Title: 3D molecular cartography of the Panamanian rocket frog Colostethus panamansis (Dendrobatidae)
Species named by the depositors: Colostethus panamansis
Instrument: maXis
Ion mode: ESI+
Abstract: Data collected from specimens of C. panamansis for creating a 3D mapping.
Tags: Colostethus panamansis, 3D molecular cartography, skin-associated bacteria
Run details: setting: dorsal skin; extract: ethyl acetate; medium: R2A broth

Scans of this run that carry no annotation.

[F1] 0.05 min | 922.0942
mass: 162.9882, 203.0706, 206.0911, 347.0462, 480.8878, 495.0858, 555.7816, 566.0274, 573.8434, 579.9922, 670.1927, 870.7866, 887.6553, 922.1009
I: 0.06, 0.06, 0.08, 0.07, 0.08, 0.08, 0.07, 0.05, 0.08, 0.06, 0.06, 0.08, 0.07, 1.00

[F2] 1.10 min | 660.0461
mass: 122.9358, 158.9797, 174.9532, 180.9066, 182.9128, 226.9738, 242.9474, 248.9031, 250.9039, 258.9213, 316.8980, 368.9217, 378.9375, 384.9034
I: 0.47, 0.41, 0.27, 0.21, 0.26, 0.58, 1.00, 0.46, 0.34, 0.69, 0.59, 0.21, 0.22, 0.18

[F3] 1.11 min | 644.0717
mass: 122.9338, 158.9785, 190.9278, 226.9725, 232.9255, 236.9288, 242.9456, 258.9217, 300.9230, 304.9278, 316.9017, 368.9177, 430.9480, 644.0698
I: 0.09, 0.16, 0.06, 0.35, 0.18, 0.12, 0.21, 0.09, 0.11, 0.07, 0.06, 0.10, 0.06, 1.00

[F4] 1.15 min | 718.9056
mass: 106.9597, 122.9345, 158.9793, 174.9531, 190.9278, 226.9714, 242.9459, 244.9469, 258.9237, 310.9402, 362.9596, 378.9364, 430.9562, 446.9287
I: 0.10, 0.05, 0.06, 0.16, 0.04, 0.41, 1.00, 0.07, 0.11, 0.06, 0.09, 0.14, 0.04, 0.07

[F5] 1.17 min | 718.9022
mass: 106.9587, 122.9352, 158.9766, 174.9522, 226.9716, 242.9469, 244.9473, 258.9231, 260.9221, 310.9390, 362.9592, 378.9372, 430.9474, 446.9310
I: 0.12, 0.06, 0.08, 0.13, 0.43, 1.00, 0.06, 0.11, 0.04, 0.05, 0.08, 0.13, 0.03, 0.05

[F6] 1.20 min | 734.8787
mass: 106.9593, 122.9347, 174.9546, 190.9278, 226.9707, 242.9476, 244.9440, 258.9226, 260.9218, 310.9390, 326.9158, 378.9347, 394.9122, 446.9257
I: 0.14, 0.34, 0.17, 0.12, 0.14, 1.00, 0.07, 0.65, 0.09, 0.08, 0.08, 0.19, 0.13, 0.09

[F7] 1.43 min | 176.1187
mass: 95.0838, 113.0800, 114.0650, 116.0783, 130.1097, 131.0777, 138.9645, 139.9648, 140.9623, 156.9737, 157.0326, 157.9735, 158.9769, 159.0896
I: 0.07, 1.00, 0.65, 0.12, 0.07, 0.07, 0.64, 0.08, 0.17, 0.48, 0.09, 0.12, 0.06, 0.13

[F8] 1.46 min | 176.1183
mass: 96.0482, 98.0688, 100.0870, 113.0794, 114.0651, 114.0835, 115.0797, 116.0791, 134.0787, 138.9569, 156.9743, 158.0948, 159.0895, 160.0957
I: 0.06, 0.13, 0.07, 1.00, 0.20, 0.22, 0.06, 0.21, 0.06, 0.05, 0.15, 0.05, 0.10, 0.05

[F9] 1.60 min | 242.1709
mass: 112.0844, 134.1059, 141.0789, 142.0791, 143.0780, 151.1362, 170.0832, 179.1352, 180.1337, 197.1456, 198.1465, 225.1431, 226.1424, 242.1702
I: 0.08, 0.09, 0.71, 0.07, 0.04, 0.21, 0.18, 0.16, 0.06, 0.24, 0.06, 1.00, 0.18, 0.15

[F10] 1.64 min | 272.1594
mass: 125.0815, 126.0863, 152.0935, 153.0783, 154.0833, 167.0953, 171.0906, 195.0936, 196.0963, 212.1217, 213.1060, 214.1057, 255.1314, 272.1623
I: 0.24, 0.05, 0.03, 1.00, 0.08, 0.04, 0.03, 0.78, 0.04, 0.03, 0.69, 0.09, 0.05, 0.21

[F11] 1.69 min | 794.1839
mass: 116.0800, 173.1069, 174.1089, 622.0826, 623.0853
I: 0.29, 1.00, 0.11, 0.54, 0.05

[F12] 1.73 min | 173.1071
mass: 106.0863, 112.0850, 114.0634, 116.0806, 117.0849, 123.0720, 128.0872, 128.9980, 133.0193, 155.0892, 173.1096
I: 0.04, 0.26, 0.08, 1.00, 0.20, 0.05, 0.05, 0.04, 0.04, 0.07, 0.06

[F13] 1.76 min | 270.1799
mass: 110.0816, 112.0929, 120.0882, 141.0781, 164.1334, 165.1169, 166.1204, 183.1286, 210.1418, 211.1257, 212.1294, 213.1017, 236.1254, 270.1798
I: 0.19, 0.05, 0.05, 0.24, 0.12, 0.23, 0.05, 0.33, 0.45, 1.00, 0.16, 0.04, 0.12, 0.34

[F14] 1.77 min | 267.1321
mass: 110.0804, 139.1005, 141.0779, 146.0865, 148.0972, 156.0915, 165.1122, 176.0988, 183.1278, 210.1415, 211.1269, 221.1259, 249.1213, 267.1340
I: 1.00, 0.07, 0.11, 0.07, 0.15, 0.26, 0.21, 0.56, 0.23, 0.42, 0.52, 0.28, 0.08, 0.15

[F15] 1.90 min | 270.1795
mass: 98.0692, 130.9217, 141.0762, 164.0944, 164.1283, 165.1146, 182.1481, 183.1290, 208.0786, 210.1433, 211.1281, 212.1367, 236.1256, 270.1806
I: 0.12, 0.05, 0.10, 0.05, 0.12, 0.26, 0.04, 0.30, 0.05, 0.40, 1.00, 0.05, 0.07, 0.21

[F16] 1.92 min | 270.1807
mass: 98.0702, 120.0918, 139.0634, 140.0823, 141.0806, 142.0855, 165.1155, 166.1196, 183.1262, 210.1420, 211.1267, 212.1278, 236.1276, 270.1779
I: 0.11, 0.09, 0.07, 0.11, 0.21, 0.08, 0.30, 0.16, 0.19, 0.45, 1.00, 0.28, 0.08, 0.33

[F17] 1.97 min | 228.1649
mass: 98.0695, 99.0642, 123.1012, 124.0897, 129.1114, 141.0770, 141.1142, 169.1106, 170.1089, 186.1394, 202.9827, 211.1353, 213.1410, 228.1647
I: 0.37, 0.06, 0.07, 0.04, 0.04, 0.20, 0.75, 1.00, 0.09, 0.05, 0.04, 0.08, 0.04, 0.14

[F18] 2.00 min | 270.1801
mass: 98.0706, 141.0785, 164.1340, 165.1162, 166.1207, 182.1420, 183.1291, 184.1341, 210.1429, 211.1265, 212.1281, 236.1194, 253.1632, 270.1805
I: 0.04, 0.21, 0.06, 0.24, 0.09, 0.05, 0.33, 0.05, 0.28, 1.00, 0.17, 0.15, 0.04, 0.26

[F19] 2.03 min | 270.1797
mass: 98.0708, 120.0900, 141.0765, 164.1315, 165.1163, 182.1421, 183.1282, 184.1331, 210.1435, 211.1267, 212.1313, 228.1541, 236.1233, 270.1815
I: 0.06, 0.04, 0.12, 0.11, 0.30, 0.05, 0.27, 0.07, 0.40, 1.00, 0.12, 0.04, 0.06, 0.28

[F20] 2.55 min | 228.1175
mass: 100.0875, 110.0787, 129.0841, 132.9545, 141.0784, 142.0803, 169.0758, 183.0886, 194.9381, 194.9582, 202.9810, 211.0888, 212.0865, 212.9721
I: 0.04, 0.05, 0.04, 0.06, 1.00, 0.08, 0.11, 0.05, 0.04, 0.06, 0.08, 0.20, 0.04, 0.05

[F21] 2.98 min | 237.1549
mass: 110.0816, 111.0819, 130.9500, 155.1050, 164.1340, 165.1364, 166.0773, 177.0835, 209.1552, 219.1503, 220.1288, 220.1522, 235.1443, 237.1576
I: 1.00, 0.14, 0.08, 0.08, 0.26, 0.17, 0.14, 0.07, 0.24, 0.12, 0.09, 0.10, 0.07, 0.49

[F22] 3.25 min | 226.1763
mass: 98.0681, 109.0750, 125.0808, 126.0872, 136.1265, 153.0757, 154.0869, 155.0963, 162.0298, 181.1512, 184.9708, 202.9838, 209.1473, 210.1515
I: 0.06, 0.05, 1.00, 0.07, 0.09, 0.08, 0.38, 0.08, 0.05, 0.14, 0.08, 0.08, 0.70, 0.14

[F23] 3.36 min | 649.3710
mass: 127.0962, 169.1143, 176.0629, 226.1708, 256.1496, 315.1568, 325.1822, 333.1817, 343.1916, 362.0993, 501.2825, 535.2830, 588.3553, 649.3741
I: 0.08, 0.31, 0.08, 0.09, 0.09, 0.12, 0.14, 0.16, 0.09, 0.09, 0.09, 0.18, 0.08, 1.00

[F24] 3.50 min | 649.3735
mass: 124.0894, 127.0966, 131.0922, 169.1095, 211.1279, 256.1513, 274.1662, 315.1649, 325.1805, 491.2866, 501.2724, 519.2905, 631.3621, 649.3730
I: 0.05, 0.12, 0.07, 0.05, 0.08, 0.05, 0.10, 0.06, 0.07, 0.06, 0.06, 0.05, 0.09, 1.00

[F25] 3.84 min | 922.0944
mass: 178.0843, 179.0896, 208.0637, 226.1706, 277.1230, 314.1547, 363.0597, 369.1583, 396.9026, 403.2540, 496.9079, 729.7072, 862.1072, 922.0918
I: 0.05, 0.05, 0.16, 0.10, 0.05, 0.07, 0.05, 0.05, 0.05, 0.05, 0.06, 0.06, 0.06, 1.00

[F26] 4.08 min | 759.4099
mass: 111.0756, 128.0811, 129.0647, 212.1211, 214.1219, 216.1076, 232.1375, 233.1411, 234.1205, 248.1338, 252.1305, 378.2098, 622.0777, 629.3295
I: 0.09, 0.14, 0.10, 0.09, 0.15, 0.09, 1.00, 0.11, 0.20, 0.17, 0.14, 0.27, 0.09, 0.08

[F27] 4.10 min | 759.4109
mass: 128.0816, 129.0648, 171.0743, 214.1271, 216.1086, 232.1402, 233.1423, 234.1174, 248.1360, 252.1322, 342.1932, 378.2110, 540.6286, 622.0898
I: 0.11, 0.09, 0.06, 0.12, 0.07, 1.00, 0.11, 0.25, 0.10, 0.19, 0.08, 0.20, 0.07, 0.08

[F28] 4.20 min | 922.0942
mass: 138.9504, 196.9778, 232.1329, 234.9271, 240.9495, 252.9389, 350.9311, 368.9420, 416.9083, 430.8974, 434.8960, 448.9218, 528.8753, 922.0941
I: 0.03, 0.06, 0.03, 0.03, 0.04, 0.05, 0.18, 0.06, 0.03, 0.19, 0.03, 0.07, 0.06, 1.00

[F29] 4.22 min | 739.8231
mass: 267.9075, 268.9107, 285.9212, 319.0512, 345.8839, 347.8807, 348.8785, 350.9424, 363.8899, 365.8936, 366.8901, 367.8867, 445.8631, 447.8712
I: 0.05, 0.05, 0.12, 0.04, 0.06, 0.47, 0.10, 0.04, 0.05, 1.00, 0.04, 0.04, 0.55, 0.06

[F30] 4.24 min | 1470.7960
mass: 196.9788, 198.9851, 294.9614, 392.9485, 490.9353, 492.9505, 588.9213, 590.9311, 686.9036, 688.9292, 784.8893, 786.9092, 882.8712, 980.8651
I: 0.84, 0.05, 0.71, 1.00, 0.71, 0.05, 0.49, 0.07, 0.41, 0.05, 0.18, 0.04, 0.13, 0.05

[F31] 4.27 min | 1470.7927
mass: 98.9898, 196.9773, 294.9631, 392.9504, 490.9359, 588.9241, 590.9153, 686.9102, 784.8934, 882.8741, 980.8641, 1078.8654, 1176.8511, 1274.8132
I: 0.05, 1.00, 0.92, 0.98, 0.81, 0.67, 0.10, 0.55, 0.27, 0.22, 0.07, 0.11, 0.05, 0.05

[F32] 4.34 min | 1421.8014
mass: 98.9933, 196.9783, 294.9644, 392.9498, 394.9577, 490.9325, 492.9407, 588.9201, 686.9025, 784.8953, 786.8969, 882.8785, 980.8566, 1078.8804
I: 0.10, 1.00, 0.71, 0.68, 0.04, 0.60, 0.07, 0.47, 0.38, 0.24, 0.05, 0.14, 0.10, 0.04

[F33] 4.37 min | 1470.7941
mass: 98.9926, 196.9784, 294.9640, 296.9744, 392.9499, 490.9370, 588.9218, 590.9449, 686.9042, 784.8936, 882.8801, 980.8661, 1078.8373, 1176.8495
I: 0.09, 0.84, 1.00, 0.05, 0.92, 0.98, 0.71, 0.05, 0.33, 0.18, 0.16, 0.07, 0.04, 0.04

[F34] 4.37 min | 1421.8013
mass: 98.9917, 196.9792, 294.9627, 392.9471, 490.9350, 492.9403, 588.9172, 686.9055, 688.9163, 784.8931, 882.8791, 980.8555, 1078.8531, 1176.8284
I: 0.07, 1.00, 0.82, 0.81, 0.47, 0.05, 0.35, 0.30, 0.05, 0.20, 0.08, 0.04, 0.05, 0.05

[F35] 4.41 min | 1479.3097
mass: 196.9785, 218.9577, 294.9644, 392.9495, 409.9792, 490.9388, 507.9777, 588.9211, 605.9568, 610.9045, 703.9261, 784.8895, 801.9169, 1095.8978
I: 1.00, 0.09, 0.52, 0.38, 0.08, 0.19, 0.06, 0.18, 0.11, 0.12, 0.09, 0.12, 0.16, 0.07

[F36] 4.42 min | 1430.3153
mass: 196.9785, 198.9899, 218.9549, 294.9639, 392.9511, 409.9833, 490.9398, 512.9340, 588.9106, 605.9537, 686.9045, 784.9014, 801.9244, 1193.8851
I: 1.00, 0.10, 0.08, 0.72, 0.33, 0.17, 0.24, 0.10, 0.15, 0.14, 0.09, 0.11, 0.11, 0.10

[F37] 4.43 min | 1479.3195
mass: 98.9904, 196.9785, 294.9636, 392.9496, 409.9751, 414.9332, 490.9300, 507.9633, 588.9246, 610.9293, 686.9207, 703.9470, 801.9305, 882.8877
I: 0.10, 1.00, 0.64, 0.47, 0.14, 0.09, 0.25, 0.12, 0.12, 0.09, 0.16, 0.13, 0.09, 0.16

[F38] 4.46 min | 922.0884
mass: 136.9480, 240.9483, 332.9092, 334.9203, 350.9278, 354.8195, 430.7815, 430.9061, 448.9143, 528.8596, 528.8958, 543.8704, 678.0829, 922.0925
I: 0.05, 0.05, 0.06, 0.05, 0.37, 0.05, 0.06, 0.42, 0.08, 0.05, 0.06, 0.04, 0.05, 1.00

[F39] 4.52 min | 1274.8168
mass: 98.9902, 196.9802, 292.1928, 294.9669, 295.9777, 390.1721, 392.9518, 394.9599, 490.9364, 492.9395, 588.8537, 588.9316, 686.8983, 784.8647
I: 0.05, 0.34, 0.03, 1.00, 0.04, 0.06, 0.68, 0.05, 0.49, 0.05, 0.04, 0.17, 0.08, 0.05

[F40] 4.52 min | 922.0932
mass: 316.9215, 332.9055, 333.1572, 334.9329, 350.9268, 416.9213, 430.8515, 430.9038, 445.8747, 448.8723, 528.9020, 678.0501, 790.0472, 922.0909
I: 0.04, 0.08, 0.06, 0.04, 0.50, 0.08, 0.04, 0.70, 0.09, 0.06, 0.04, 0.05, 0.05, 1.00

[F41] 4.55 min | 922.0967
mass: 234.9418, 252.9416, 316.9543, 332.9203, 334.9284, 338.8868, 338.9197, 350.9272, 353.9443, 430.9001, 445.8702, 448.9076, 759.4741, 922.0928
I: 0.04, 0.04, 0.06, 0.08, 0.04, 0.04, 0.03, 0.20, 0.03, 0.42, 0.06, 0.12, 0.03, 1.00

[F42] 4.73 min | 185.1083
mass: 95.0760, 106.0759, 112.0832, 114.0666, 129.1058, 139.0919, 140.0800, 149.0827, 155.0874, 157.1085, 168.0748, 170.0721, 183.1037, 185.1061
I: 0.06, 0.07, 0.07, 0.40, 0.06, 0.06, 0.05, 0.12, 0.06, 0.12, 0.08, 0.06, 0.08, 1.00

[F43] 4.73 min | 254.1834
mass: 98.0661, 125.0818, 126.0850, 150.1077, 151.1381, 153.0791, 166.1483, 167.1331, 168.1346, 177.1199, 192.1235, 194.1481, 195.1297, 196.1326
I: 0.04, 0.18, 0.04, 0.07, 0.05, 0.04, 0.05, 0.35, 0.09, 0.04, 0.05, 0.27, 1.00, 0.17

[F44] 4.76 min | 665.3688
mass: 113.0794, 185.1089, 200.1245, 218.1410, 228.1228, 246.1365, 267.9695, 290.1582, 333.1730, 377.2162, 463.2579, 489.2733, 535.2914, 665.3768
I: 0.12, 0.08, 0.08, 0.08, 0.07, 0.19, 0.07, 0.19, 0.28, 0.15, 0.27, 0.09, 0.11, 1.00

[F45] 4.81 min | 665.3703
mass: 131.0941, 157.0727, 175.0871, 203.1203, 246.1309, 271.1642, 289.1764, 290.1594, 315.1602, 333.1708, 463.2622, 507.2798, 535.2766, 665.3731
I: 0.14, 0.08, 0.12, 0.11, 0.08, 0.08, 0.13, 0.08, 0.16, 0.30, 0.09, 0.07, 0.08, 1.00

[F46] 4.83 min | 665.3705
mass: 131.0921, 157.0736, 175.0867, 185.1059, 246.1297, 287.1581, 289.1770, 290.1632, 315.1568, 333.1658, 377.1972, 463.2553, 535.2781, 665.3718
I: 0.14, 0.14, 0.09, 0.10, 0.10, 0.08, 0.11, 0.11, 0.19, 0.22, 0.08, 0.17, 0.11, 1.00

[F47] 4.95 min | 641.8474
mass: 196.0820, 254.1896, 267.9077, 270.9218, 285.9184, 329.1086, 347.8799, 348.8879, 363.9122, 365.8976, 366.8990, 368.9067, 445.8703, 545.8604
I: 0.06, 0.06, 0.17, 0.10, 0.22, 0.08, 0.42, 0.15, 0.10, 1.00, 0.07, 0.14, 0.21, 0.08

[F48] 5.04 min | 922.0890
mass: 218.9656, 240.9565, 332.1283, 335.0297, 338.9385, 354.8998, 374.9311, 414.9851, 415.9836, 430.9097, 431.9814, 736.1926, 790.0856, 922.0980
I: 0.05, 0.05, 0.04, 0.04, 0.04, 0.04, 0.03, 0.04, 0.03, 0.14, 0.07, 0.03, 0.03, 1.00

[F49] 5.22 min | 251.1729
mass: 110.0802, 110.1113, 149.1237, 158.0743, 166.0802, 170.0241, 178.1493, 179.1466, 190.1511, 206.1493, 223.1764, 233.1562, 234.1412, 251.1736
I: 1.00, 0.07, 0.08, 0.07, 0.09, 0.09, 0.62, 0.18, 0.11, 0.09, 0.07, 0.26, 0.10, 0.67

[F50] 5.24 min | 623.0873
mass: 289.9681, 331.9834, 351.9911, 394.0060, 414.0119, 416.0109, 456.0275, 458.0237, 476.0359, 478.0308, 540.0536, 541.0563, 558.0663, 623.0873
I: 0.08, 0.13, 0.08, 0.26, 0.16, 0.14, 0.21, 0.06, 0.24, 0.38, 0.96, 0.13, 0.32, 1.00

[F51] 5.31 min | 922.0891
mass: 185.1132, 252.1849, 310.1399, 314.1082, 356.1082, 362.1472, 382.8870, 442.0030, 442.9091, 445.8476, 489.2782, 521.2437, 621.0367, 922.0988
I: 0.13, 0.07, 0.05, 0.10, 0.08, 0.06, 0.05, 0.06, 0.06, 0.06, 0.06, 0.07, 0.06, 1.00

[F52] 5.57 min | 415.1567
mass: 98.0684, 142.9485, 144.0775, 145.0786, 166.0705, 190.0672, 208.0817, 209.0770, 210.0792, 216.0382, 222.0886, 281.9193, 330.1752, 346.1828
I: 0.29, 0.03, 1.00, 0.07, 0.23, 0.06, 0.60, 0.09, 0.04, 0.04, 0.03, 0.03, 0.03, 0.04

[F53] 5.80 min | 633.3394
mass: 157.0761, 171.0915, 218.1372, 246.1269, 301.1850, 315.1501, 317.1666, 333.1717, 334.1715, 362.2007, 463.2617, 503.2491, 504.2739, 633.3420
I: 0.12, 0.45, 0.10, 0.06, 0.07, 0.08, 0.08, 0.09, 0.07, 0.07, 0.08, 0.11, 0.07, 1.00

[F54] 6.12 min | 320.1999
mass: 120.0730, 122.0409, 134.0704, 155.0954, 168.0754, 186.1048, 232.1645, 233.1487, 260.1620, 261.1446, 262.1507, 275.1779, 303.1804, 320.2003
I: 0.07, 0.06, 0.11, 0.07, 0.06, 0.06, 0.11, 0.09, 0.06, 1.00, 0.11, 0.09, 0.06, 0.26

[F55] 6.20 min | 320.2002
mass: 98.0656, 107.0591, 125.0845, 136.0851, 155.0987, 156.0935, 188.0842, 216.1229, 233.1491, 234.1542, 261.1447, 262.1511, 303.1716, 320.2001
I: 0.07, 0.10, 0.06, 0.09, 0.06, 0.06, 0.05, 0.27, 0.43, 0.07, 1.00, 0.28, 0.12, 0.30

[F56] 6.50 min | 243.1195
mass: 103.0293, 111.0658, 114.0625, 132.0748, 141.0772, 149.0837, 153.1170, 169.1146, 180.0827, 197.1076, 198.1126, 199.1179, 225.1050, 226.1098
I: 0.07, 0.06, 0.07, 0.08, 0.16, 0.05, 0.05, 0.10, 0.05, 1.00, 0.22, 0.06, 0.41, 0.14

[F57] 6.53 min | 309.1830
mass: 98.0667, 99.0956, 127.0980, 128.0982, 146.0710, 153.0857, 155.0670, 155.0956, 156.0967, 158.9996, 197.1411, 230.0742, 254.0683, 270.8270
I: 0.02, 0.02, 0.14, 0.02, 0.03, 0.02, 0.03, 1.00, 0.16, 0.03, 0.03, 0.03, 0.02, 0.02

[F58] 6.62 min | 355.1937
mass: 98.0218, 142.0643, 155.0708, 155.0950, 156.0979, 158.0700, 161.0225, 190.9869, 195.1310, 201.1042, 202.1055, 230.0797, 275.0785, 327.0574
I: 0.07, 0.08, 0.08, 1.00, 0.15, 0.09, 0.10, 0.09, 0.09, 0.48, 0.07, 0.09, 0.09, 0.07

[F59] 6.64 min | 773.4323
mass: 110.0666, 120.0713, 201.1033, 212.1114, 214.1276, 232.1388, 233.1417, 248.1340, 249.1382, 264.9140, 342.1875, 378.2042, 506.0626, 643.3586
I: 0.08, 0.08, 0.08, 0.10, 0.12, 1.00, 0.08, 0.15, 0.08, 0.07, 0.11, 0.31, 0.08, 0.07

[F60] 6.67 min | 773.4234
mass: 104.0812, 111.0553, 120.0743, 128.0783, 155.0912, 215.0871, 232.1389, 233.1441, 248.1367, 250.1472, 266.1481, 342.1945, 349.0405, 378.2103
I: 0.10, 0.16, 0.07, 0.09, 0.12, 0.07, 1.00, 0.20, 0.09, 0.10, 0.15, 0.07, 0.07, 0.26

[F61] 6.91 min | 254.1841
mass: 97.0858, 116.0825, 122.1111, 125.0815, 154.0678, 167.1305, 168.1357, 194.1420, 195.1285, 195.1917, 196.1348, 254.1878
I: 0.02, 0.03, 0.02, 0.12, 0.02, 0.19, 0.06, 0.05, 1.00, 0.02, 0.21, 0.12

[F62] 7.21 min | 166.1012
mass: 103.0629, 104.0676, 106.0700, 118.0741, 120.0898, 121.0945, 149.0602, 151.0352, 152.0437, 157.0078
I: 0.94, 0.17, 0.07, 0.09, 1.00, 0.10, 0.05, 0.07, 0.05, 0.05

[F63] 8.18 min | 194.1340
mass: 105.0797, 107.0564, 108.0619, 133.0429, 133.0706, 134.0782, 135.0555, 136.0589, 146.0728, 150.0688, 164.0948, 178.1041, 185.1197, 194.1365
I: 0.23, 0.36, 0.10, 0.07, 0.08, 0.11, 1.00, 0.11, 0.15, 0.07, 0.13, 0.08, 0.08, 0.16

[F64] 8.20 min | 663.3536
mass: 140.0829, 183.0921, 209.1096, 227.1213, 246.1301, 296.1505, 376.2175, 454.2324, 472.2454, 473.2487, 500.2448, 602.3311, 603.3292, 630.3294
I: 0.26, 0.11, 0.17, 0.21, 0.23, 0.11, 0.16, 0.20, 0.60, 0.14, 0.10, 1.00, 0.25, 0.16

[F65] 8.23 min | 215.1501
mass: 109.0863, 125.0829, 126.0821, 133.0857, 153.0787, 157.1084, 158.0965, 159.0985, 173.1229, 174.1245, 195.0931, 198.1189, 199.1261, 215.1476
I: 0.02, 0.07, 0.02, 0.03, 0.02, 0.01, 0.04, 0.02, 0.14, 0.04, 0.02, 0.03, 0.02, 1.00

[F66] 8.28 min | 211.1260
mass: 98.0724, 110.1023, 114.0636, 115.1426, 125.0814, 136.0863, 151.0509, 153.0836, 165.1163, 166.9603, 167.1337, 184.9741, 191.1291, 211.1273
I: 0.05, 0.03, 0.60, 0.03, 0.61, 0.04, 0.04, 0.04, 0.04, 0.03, 0.06, 0.03, 0.03, 1.00

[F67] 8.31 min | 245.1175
mass: 110.0336, 125.0821, 132.1138, 135.1118, 141.1109, 148.0964, 153.1180, 156.1112, 164.0773, 181.1136, 182.1162, 183.1186, 198.1289, 201.1381
I: 0.05, 0.34, 0.05, 0.03, 0.07, 0.03, 0.07, 0.06, 0.03, 1.00, 0.23, 0.05, 0.04, 0.07

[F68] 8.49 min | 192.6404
mass: 114.0629, 118.1001, 131.0930, 135.1049, 148.1160, 149.1223, 150.1279, 154.1071, 163.1381, 175.1381, 176.1452, 177.1548, 178.1601, 189.1573
I: 0.18, 0.09, 0.20, 0.17, 0.10, 0.36, 0.45, 0.11, 0.24, 0.47, 0.44, 1.00, 0.09, 0.52

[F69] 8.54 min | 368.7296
mass: 104.0635, 112.0989, 115.0934, 143.0923, 185.1823, 191.1030, 211.1666, 227.1199, 239.1732, 241.1766, 246.1460, 274.2118, 289.1579, 325.1921
I: 0.16, 0.10, 0.12, 1.00, 0.23, 0.60, 0.16, 0.18, 0.18, 0.13, 0.09, 0.21, 0.31, 0.10

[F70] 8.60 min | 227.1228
mass: 113.0435, 113.1154, 114.1206, 116.0802, 117.0804, 141.1128, 142.1190, 169.1120, 170.1143, 179.1434, 180.1086, 181.1132, 191.1302, 211.1271
I: 0.09, 0.59, 0.12, 1.00, 0.13, 0.72, 0.09, 0.28, 0.09, 0.08, 0.12, 0.25, 0.10, 0.21

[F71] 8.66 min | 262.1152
mass: 98.0686, 113.1157, 116.0782, 120.0921, 138.0666, 141.1168, 144.0760, 152.0818, 152.1167, 169.1472, 175.1006, 197.1455, 198.1477, 203.1009
I: 0.07, 0.11, 0.14, 0.08, 0.23, 0.14, 0.06, 0.06, 0.05, 0.23, 0.15, 1.00, 0.15, 0.06

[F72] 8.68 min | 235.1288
mass: 103.0641, 105.0783, 113.0439, 114.0513, 115.0532, 120.0914, 121.0924, 133.0766, 144.0648, 144.0916, 148.0898, 162.1085, 172.0887, 207.1280
I: 0.06, 0.10, 0.05, 0.06, 0.07, 1.00, 0.10, 0.07, 0.06, 0.23, 0.07, 0.12, 0.07, 0.10

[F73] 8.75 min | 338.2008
mass: 145.0796, 146.0695, 147.1003, 196.1315, 197.1145, 214.1421, 215.1305, 224.1261, 242.1375, 260.1493, 261.1548, 320.1882, 321.1971, 338.1986
I: 0.11, 0.08, 0.08, 0.10, 0.15, 0.56, 0.15, 0.08, 0.43, 0.36, 0.08, 1.00, 0.20, 0.10

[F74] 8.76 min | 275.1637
mass: 117.0782, 120.0911, 123.0777, 130.0759, 132.0920, 141.0834, 178.1052, 179.0986, 186.1105, 187.1061, 188.0906, 214.1434, 231.1350, 275.1650
I: 0.09, 1.00, 0.10, 0.09, 0.80, 0.11, 0.15, 0.09, 0.17, 0.10, 0.09, 0.76, 0.47, 0.16

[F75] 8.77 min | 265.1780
mass: 103.0636, 104.0717, 120.0909, 120.1490, 121.0904, 146.0675, 151.0952, 156.0830, 166.0993, 170.1081, 173.1118, 177.0499, 194.9344, 202.1141
I: 0.18, 0.04, 1.00, 0.02, 0.10, 0.02, 0.02, 0.02, 0.04, 0.02, 0.03, 0.02, 0.03, 0.02

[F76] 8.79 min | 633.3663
mass: 177.1018, 187.1252, 201.1406, 202.1441, 229.1386, 230.1330, 243.1534, 309.1368, 316.1819, 326.1677, 344.1735, 345.1779, 429.2733, 544.3108
I: 0.11, 0.07, 1.00, 0.18, 0.50, 0.06, 0.06, 0.05, 0.08, 0.06, 0.69, 0.15, 0.07, 0.07

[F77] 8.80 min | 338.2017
mass: 120.0914, 136.0694, 145.0769, 169.1157, 197.1174, 214.1433, 215.1441, 225.1094, 242.1396, 243.1243, 260.1505, 261.1528, 320.1900, 321.1931
I: 0.06, 0.05, 0.12, 0.06, 0.19, 0.49, 0.08, 0.08, 0.53, 0.11, 0.37, 0.06, 1.00, 0.24

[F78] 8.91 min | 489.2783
mass: 116.0787, 120.0921, 132.0749, 169.1140, 187.1344, 201.1416, 211.1253, 215.1403, 227.1222, 227.1631, 233.1478, 243.1299, 261.1475, 262.1525
I: 0.13, 0.22, 0.10, 0.08, 0.13, 0.12, 0.09, 0.22, 0.26, 0.24, 0.10, 0.09, 1.00, 0.13

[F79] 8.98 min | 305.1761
mass: 105.0820, 112.0848, 112.1228, 120.0900, 130.0618, 131.0611, 144.0920, 162.1040, 208.1133, 229.1527, 257.2121, 259.1235, 259.1658, 305.1732
I: 0.09, 1.00, 0.10, 0.10, 0.11, 0.11, 0.13, 0.47, 0.43, 0.11, 0.11, 0.11, 0.12, 0.22

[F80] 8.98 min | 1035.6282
mass: 229.1391, 313.2150, 342.2323, 413.2750, 414.2773, 510.2659, 526.3691, 654.4401, 655.4445, 725.4858, 726.4863, 854.5367, 855.5393, 1035.6244
I: 0.22, 0.27, 0.50, 1.00, 0.17, 0.32, 0.47, 0.32, 0.17, 0.51, 0.25, 0.36, 0.17, 0.41

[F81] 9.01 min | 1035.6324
mass: 229.1415, 242.1713, 313.2159, 342.2326, 413.2755, 414.2755, 510.2646, 526.3694, 654.4358, 655.4544, 725.4847, 726.4921, 854.5416, 1035.6234
I: 0.29, 0.19, 0.35, 0.51, 1.00, 0.24, 0.28, 0.57, 0.41, 0.17, 0.42, 0.21, 0.31, 0.43

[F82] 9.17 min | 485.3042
mass: 126.1038, 129.0768, 132.1137, 133.1185, 154.0966, 169.1514, 197.1452, 198.1469, 211.1603, 225.1410, 241.0949, 243.1556, 244.1572, 245.1501
I: 0.03, 0.13, 0.28, 0.03, 0.04, 0.02, 1.00, 0.13, 0.06, 0.05, 0.02, 0.45, 0.05, 0.06

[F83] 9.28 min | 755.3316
mass: 159.1139, 190.0631, 199.0947, 201.1216, 202.1291, 231.0974, 380.2012, 420.1553, 421.1592, 431.2095, 620.2674, 621.2789, 622.2648, 755.3399
I: 0.06, 0.08, 0.05, 0.24, 0.06, 0.16, 0.05, 1.00, 0.32, 0.13, 0.38, 0.07, 0.06, 0.17

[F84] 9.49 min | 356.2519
mass: 113.1165, 118.1006, 129.0771, 132.1122, 139.0582, 141.1162, 169.1138, 169.1477, 181.0772, 193.0896, 197.1474, 198.1535, 211.1262, 225.1478
I: 0.06, 0.06, 0.24, 0.29, 0.07, 0.26, 0.20, 0.14, 0.11, 0.05, 1.00, 0.10, 0.32, 0.09

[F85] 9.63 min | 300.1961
mass: 97.0712, 130.0777, 139.0981, 150.9828, 152.1599, 153.0826, 159.1066, 170.1142, 185.0844, 196.1817, 199.0228, 210.1087, 213.2318, 220.8967
I: 0.08, 1.00, 0.08, 0.10, 0.08, 0.09, 0.11, 0.09, 0.08, 0.10, 0.08, 0.08, 0.11, 0.08

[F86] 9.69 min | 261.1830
mass: 103.0620, 105.0762, 114.1044, 120.0914, 121.0938, 144.1003, 151.1278, 170.1162, 188.1587, 189.1686, 198.1384, 216.1541, 217.1600, 233.1880
I: 0.11, 0.20, 0.07, 1.00, 0.13, 0.07, 0.06, 0.07, 0.42, 0.11, 0.06, 0.10, 0.16, 0.08

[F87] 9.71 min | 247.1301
mass: 98.0696, 105.0405, 118.0747, 130.0755, 132.0910, 142.0806, 144.0943, 146.0724, 159.1048, 161.0705, 170.0731, 188.0884, 189.0905, 201.1236
I: 0.10, 0.10, 0.29, 0.45, 0.65, 0.29, 0.24, 0.61, 0.85, 0.11, 0.54, 1.00, 0.13, 0.20

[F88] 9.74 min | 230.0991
mass: 108.0565, 112.0296, 120.0629, 135.0360, 158.0431, 158.0735, 184.0581, 184.1378, 185.0990, 186.0728, 212.0572, 213.0615, 213.1655, 214.0604
I: 0.29, 0.06, 0.05, 0.06, 0.50, 0.05, 0.05, 0.06, 0.06, 0.11, 1.00, 0.20, 0.06, 0.12

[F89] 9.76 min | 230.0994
mass: 108.0538, 109.0596, 111.0356, 124.0706, 132.0872, 134.0257, 141.9889, 157.0986, 158.0392, 161.0837, 173.0803, 181.0452, 186.0675, 212.0560
I: 0.13, 0.11, 0.08, 0.08, 0.09, 0.09, 0.08, 0.09, 0.27, 0.08, 0.09, 0.09, 0.08, 1.00

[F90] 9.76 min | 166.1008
mass: 103.0628, 104.0679, 105.0747, 106.0797, 107.0819, 109.0900, 119.0822, 120.0900, 121.0920, 122.1038, 123.1011, 125.0780, 139.1334, 151.0356
I: 0.50, 0.14, 0.04, 0.11, 0.06, 0.04, 0.05, 1.00, 0.15, 0.09, 0.07, 0.05, 0.05, 0.11

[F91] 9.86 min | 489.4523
mass: 132.1160, 152.0673, 160.0124, 192.0498, 197.1457, 213.1102, 247.1370, 262.1284, 274.1227, 369.3187, 444.3881, 445.3976, 446.3837, 489.4586
I: 0.07, 0.07, 0.06, 0.10, 0.06, 0.12, 0.10, 0.07, 0.10, 0.06, 1.00, 0.30, 0.16, 0.23
